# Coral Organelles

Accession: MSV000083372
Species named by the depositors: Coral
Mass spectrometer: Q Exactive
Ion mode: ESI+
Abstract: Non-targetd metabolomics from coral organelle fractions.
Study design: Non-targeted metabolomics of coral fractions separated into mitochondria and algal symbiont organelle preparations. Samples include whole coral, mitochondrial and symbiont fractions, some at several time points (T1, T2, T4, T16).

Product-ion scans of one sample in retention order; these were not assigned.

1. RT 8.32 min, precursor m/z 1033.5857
95.087  2
129.074  2
133.098  3
161.096  2
201.126  2
213.903  2
237.100  2
269.220  2
275.162  2
347.026  2
359.253  3
360.248  2
361.263  3
385.265  5
386.276  4
387.269  3
405.130  2
444.711  2
517.422  2
526.041  2
552.217  2
553.319  2
570.300  2
688.502  2
705.247  2
705.333  9
706.331  5
731.355  7
732.359  8
791.475  2
792.447  2
871.501  2
871.560  5
872.500  2
895.070  2
1033.577  100

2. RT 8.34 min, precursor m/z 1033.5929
119.085  2
121.092  2
129.045  2
129.074  2
131.092  2
133.077  2
133.103  2
149.130  2
157.989  2
159.120  3
171.124  3
183.113  2
242.151  2
252.178  2
267.207  2
271.212  2
325.157  2
325.214  2
359.262  5
360.245  2
385.271  6
386.361  2
391.268  2
679.356  2
705.337  10
706.334  5
706.381  2
731.365  19
732.358  9
734.363  2
793.495  3
794.492  3
817.510  4
871.524  3
872.531  4
1033.590  100

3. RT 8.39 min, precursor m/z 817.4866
97.031  1
105.070  1
109.101  1
117.071  1
121.099  1
127.038  1
129.058  1
133.101  1
135.116  1
145.101  1
147.115  1
157.099  1
159.119  1
173.131  2
175.147  1
185.040  2
201.161  1
203.050  1
243.084  5
244.089  1
297.183  1
325.216  1
331.224  2
359.254  1
493.286  1
515.260  30
516.264  11
517.270  1
521.309  1
543.293  28
544.296  8
545.300  2
655.431  1
817.487  100

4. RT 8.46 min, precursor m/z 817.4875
105.069  7
117.071  4
121.103  8
127.039  5
157.085  5
159.115  7
161.134  8
162.139  5
169.096  4
175.143  12
183.064  5
184.070  11
187.150  9
227.134  4
243.083  5
259.197  6
260.214  5
265.191  5
267.210  7
285.216  11
333.236  34
334.235  9
359.252  10
361.267  5
495.289  4
515.257  17
516.261  8
517.274  100
518.272  24
519.277  5
543.289  37
544.201  4
544.293  21
545.291  5
618.447  4
817.481  92

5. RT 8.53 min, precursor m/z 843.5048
101.072  6
131.034  5
149.086  6
169.110  5
175.149  6
179.105  6
184.072  48
185.040  6
237.165  10
243.088  17
244.092  5
316.104  6
326.982  6
333.241  5
339.130  8
515.265  50
516.265  8
569.314  21
663.526  5
779.503  5
843.504  100

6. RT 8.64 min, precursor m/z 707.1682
149.044  2
167.057  3
223.063  5
224.063  2
225.045  4
226.045  3
227.036  2
245.150  2
281.048  3
282.055  2
283.044  2
284.808  2
285.006  6
286.005  2
287.007  1
299.016  1
299.062  5
300.028  1
300.064  3
301.060  5
341.018  2
355.071  9
356.017  1
356.065  5
357.068  7
358.063  5
359.028  4
359.067  2
360.026  6
361.029  2
362.031  2
371.098  3
372.100  2
373.097  2
375.071  2
707.167  100

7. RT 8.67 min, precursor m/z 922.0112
123.056  5
123.110  5
124.058  5
144.105  5
190.896  15
201.163  6
203.083  5
214.097  6
244.030  6
273.092  7
284.812  14
287.153  5
360.204  5
386.111  5
452.718  5
643.475  5
677.981  6
922.008  100

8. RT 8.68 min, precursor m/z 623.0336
125.992  6
204.974  5
245.934  4
247.932  7
269.938  8
287.945  6
289.940  12
290.928  5
291.934  7
292.920  5
309.953  4
311.948  5
329.959  6
331.950  17
333.946  7
351.956  12
352.945  7
353.950  6
354.937  5
371.968  5
373.962  7
391.971  4
393.967  37
395.968  10
413.974  17
415.968  20
416.964  4
455.982  22
457.980  9
475.986  26
477.986  38
478.979  5
495.999  5
540.000  100
540.985  10
558.010  26

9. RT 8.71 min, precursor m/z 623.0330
125.993  5
204.973  4
269.938  5
287.943  5
289.945  5
290.927  4
291.941  5
309.947  4
311.944  4
329.956  4
331.955  11
333.953  4
349.959  4
351.957  10
353.955  7
371.974  3
373.961  6
393.969  19
395.963  4
413.975  13
415.972  14
416.966  4
455.988  21
457.981  8
475.994  23
477.990  40
478.985  4
540.007  100
541.011  12
558.017  29
559.029  5
623.032  94

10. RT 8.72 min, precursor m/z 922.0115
119.085  6
190.899  6
202.167  5
211.072  5
232.101  5
255.933  7
279.074  5
286.228  5
306.243  5
321.172  5
373.153  5
405.881  6
472.199  5
529.161  6
598.436  5
677.964  8
733.258  5
739.337  6
789.985  7
896.437  5
922.013  100

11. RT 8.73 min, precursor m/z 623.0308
125.992  5
247.936  3
269.931  5
274.935  3
287.948  4
289.946  6
290.932  4
291.941  5
292.923  3
311.948  4
329.963  6
331.956  16
333.955  4
349.970  5
351.960  12
352.951  4
353.958  5
393.971  22
394.983  4
413.979  18
415.974  16
455.989  21
457.987  4
475.998  24
477.993  39
478.986  6
540.010  100
541.012  11
558.022  35
623.040  91

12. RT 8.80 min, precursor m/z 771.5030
104.103  4
107.966  3
123.120  4
127.044  4
133.051  5
145.104  3
157.081  4
184.075  7
250.066  3
285.231  4
295.148  3
313.240  4
328.103  4
364.756  4
365.075  4
367.183  7
379.221  3
379.262  4
387.278  3
469.282  44
526.175  4
543.297  14
544.311  6
549.393  3
657.467  4
771.508  100

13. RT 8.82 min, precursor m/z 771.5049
104.101  32
109.102  20
123.114  9
129.053  11
132.096  9
135.113  9
171.004  11
178.112  9
184.065  12
185.048  9
190.900  18
191.104  9
200.019  10
202.127  9
209.096  10
210.138  10
211.196  10
239.056  10
239.259  11
246.835  10
253.804  11
285.136  10
285.228  19
342.774  17
346.262  12
437.276  9
469.268  44
470.267  23
471.276  13
478.854  9
543.265  15
544.261  10
771.506  100

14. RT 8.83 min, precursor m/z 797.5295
104.108  7
109.101  4
121.100  4
123.112  5
135.120  5
149.100  4
173.124  5
175.146  11
180.176  5
184.076  14
241.192  4
257.224  36
258.234  6
262.228  5
274.244  9
276.241  5
280.260  16
281.259  5
289.206  5
313.152  4
335.249  6
336.260  12
337.260  4
376.309  5
394.304  6
394.329  5
406.212  4
497.301  5
519.197  7
519.290  100
520.291  33
521.298  7
536.514  4
554.494  15
572.509  20
573.522  4

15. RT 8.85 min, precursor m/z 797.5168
105.070  1
121.108  1
141.063  2
163.146  2
177.161  1
183.062  1
184.071  2
185.043  2
190.900  3
191.134  2
233.138  1
243.213  1
244.205  2
249.177  1
257.226  3
275.254  1
280.265  4
281.268  2
311.251  2
323.155  1
335.253  6
336.253  2
340.285  2
366.152  2
405.341  1
495.289  8
496.280  3
497.300  3
499.269  1
519.287  37
520.291  12
543.274  2
544.298  3
554.485  3
555.506  2
797.514  100

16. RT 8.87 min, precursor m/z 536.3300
140.075  3
143.083  3
147.115  15
149.130  3
156.155  4
163.145  3
177.012  11
178.903  4
180.175  3
223.058  5
223.082  3
225.034  3
251.079  3
253.041  100
254.000  3
254.044  8
271.043  5
271.104  3
281.275  4
282.278  20
283.286  3
299.301  3
306.169  3
307.797  3
309.103  98
310.104  27
326.988  3
330.808  3
365.168  82
366.166  25
367.170  4
383.180  8
406.185  7
419.230  3
421.222  10
499.265  9

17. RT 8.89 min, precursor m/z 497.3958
163.113  5
207.211  5
225.164  6
271.055  7
283.128  4
289.791  4
310.110  4
318.797  5
336.803  6
349.256  6
349.288  5
365.171  5
366.166  5
497.395  100

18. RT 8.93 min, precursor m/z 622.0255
248.983  1
267.943  1
274.933  1
287.944  1
289.946  2
290.926  1
291.939  1
311.945  1
329.959  1
331.953  3
333.946  1
351.962  2
352.942  1
353.953  1
354.938  1
371.968  1
373.961  1
391.973  1
393.971  5
395.966  1
411.983  1
413.977  3
414.970  1
415.973  3
416.966  1
455.987  4
456.986  1
457.982  1
475.993  4
477.990  6
478.993  1
540.006  17
541.007  3
542.009  1
558.018  5
622.029  100

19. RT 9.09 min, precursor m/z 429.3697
95.087  5
105.069  5
107.965  5
123.091  5
137.057  6
137.092  8
139.070  3
140.117  4
147.953  5
149.100  12
153.056  4
155.017  4
163.113  11
165.053  6
165.090  100
166.067  7
166.093  12
171.101  4
173.091  4
173.130  6
175.109  10
177.086  28
187.108  8
187.153  4
191.103  29
199.113  4
201.128  8
203.137  6
205.078  4
205.123  20
219.137  11
233.153  8
289.207  5
386.240  4
408.425  4
429.367  4

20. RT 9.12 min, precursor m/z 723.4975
109.030  2
125.005  3
137.131  3
141.094  3
155.103  2
161.110  2
167.072  3
181.060  2
203.052  3
207.176  2
211.206  4
219.070  2
229.217  2
234.985  2
237.217  5
285.235  3
310.306  2
311.263  4
312.267  2
322.284  2
426.921  3
437.280  2
447.295  2
467.269  2
469.272  31
470.276  8
495.217  2
495.284  14
496.287  2
553.305  2
685.451  3
721.477  3
723.499  100

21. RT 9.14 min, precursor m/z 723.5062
175.150  6
190.900  7
207.130  6
211.149  6
227.170  5
287.251  7
287.985  6
341.075  5
393.204  6
469.270  24
495.282  16
496.276  9
607.413  9
723.500  100

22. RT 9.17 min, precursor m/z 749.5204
107.971  7
122.104  6
145.058  7
153.054  6
161.990  6
190.900  7
233.110  6
237.219  7
286.790  7
288.067  8
311.260  6
329.271  6
332.100  6
337.186  7
351.148  6
379.233  7
495.298  58
496.196  6
496.294  12
496.338  7
548.491  6
590.493  6
711.544  7
749.517  100

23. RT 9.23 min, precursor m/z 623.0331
167.997  4
204.973  3
206.968  3
247.935  4
269.934  6
287.949  4
289.946  11
291.936  5
309.946  4
311.946  4
329.964  7
331.953  13
333.951  6
349.962  5
351.960  9
353.951  6
371.971  3
373.972  5
393.972  27
395.971  6
413.974  14
414.967  5
415.971  19
416.963  4
455.987  19
457.979  8
475.998  22
476.998  3
477.991  39
478.985  6
540.009  100
541.007  13
558.018  35
559.028  4
623.036  87

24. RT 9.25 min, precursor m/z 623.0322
245.938  5
248.976  4
274.931  4
287.947  6
289.942  5
290.925  7
291.940  5
292.922  3
309.952  6
331.951  15
333.949  6
349.966  4
351.960  8
352.946  3
353.957  6
393.969  33
395.960  5
413.973  20
415.969  14
416.961  4
455.987  19
457.980  8
475.992  33
477.987  44
478.983  6
540.004  100
541.007  15
558.016  35
559.017  6
623.030  88

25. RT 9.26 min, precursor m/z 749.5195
98.916  7
121.063  6
185.115  7
194.999  7
203.069  7
239.123  7
252.148  7
265.073  7
284.808  6
315.286  9
453.094  7
493.278  14
497.312  29
498.304  7
749.523  100

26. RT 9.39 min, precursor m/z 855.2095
163.913  6
190.907  7
223.062  14
225.045  24
226.039  8
268.829  6
269.113  6
284.994  6
287.005  15
288.011  17
299.059  14
300.076  8
301.054  12
301.764  6
302.054  9
355.074  36
356.068  34
357.071  35
359.028  13
360.025  17
361.022  6
371.100  8
373.083  13
375.071  7
375.125  7
382.960  6
415.026  11
430.080  13
431.088  7
443.053  6
450.108  6
504.099  8
505.083  7
519.067  6
852.668  6
855.201  100

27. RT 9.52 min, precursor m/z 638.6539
112.074  5
206.895  5
209.039  9
222.987  5
241.188  5
271.098  5
309.328  24
310.251  5
310.307  100
311.274  6
311.316  11
319.189  5
327.338  30
329.179  5
338.348  9
352.192  6
473.188  7
525.712  6
593.593  7
594.598  12
636.476  6

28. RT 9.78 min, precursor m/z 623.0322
125.993  4
170.972  4
206.967  6
208.960  7
245.938  5
248.983  5
266.929  6
269.940  6
274.936  4
287.950  6
292.931  5
329.961  5
331.953  15
332.944  5
333.954  5
349.959  8
351.961  9
352.944  5
353.960  5
354.960  5
373.964  15
393.967  34
395.952  5
413.979  20
415.973  10
416.963  5
455.989  18
457.983  14
475.995  28
477.991  42
540.006  100
541.017  10
558.020  37
559.025  7
602.042  5
623.032  65

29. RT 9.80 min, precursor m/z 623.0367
125.991  4
228.974  4
247.934  5
248.913  6
269.937  5
274.929  5
289.949  6
290.928  6
291.943  6
309.963  4
329.924  4
329.962  5
331.950  15
333.941  6
349.957  6
351.957  7
352.941  4
353.957  8
354.943  8
373.962  4
393.966  21
395.963  7
413.975  19
415.972  15
455.985  26
456.987  5
457.984  6
475.992  39
477.989  45
478.968  5
479.002  6
539.860  4
540.010  100
541.002  11
558.020  34
623.030  92

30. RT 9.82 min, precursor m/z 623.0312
123.995  8
204.971  8
246.925  7
247.926  6
269.937  5
274.929  8
287.945  11
289.934  16
290.934  5
291.939  8
309.954  11
331.948  18
333.950  10
334.943  5
349.946  6
351.956  7
373.956  11
393.969  31
394.971  6
395.967  7
411.977  5
413.979  24
415.974  22
455.995  19
456.985  5
457.982  6
475.996  41
477.989  28
478.971  6
479.002  6
496.000  7
540.008  100
540.997  12
558.016  28
559.020  11
623.037  70
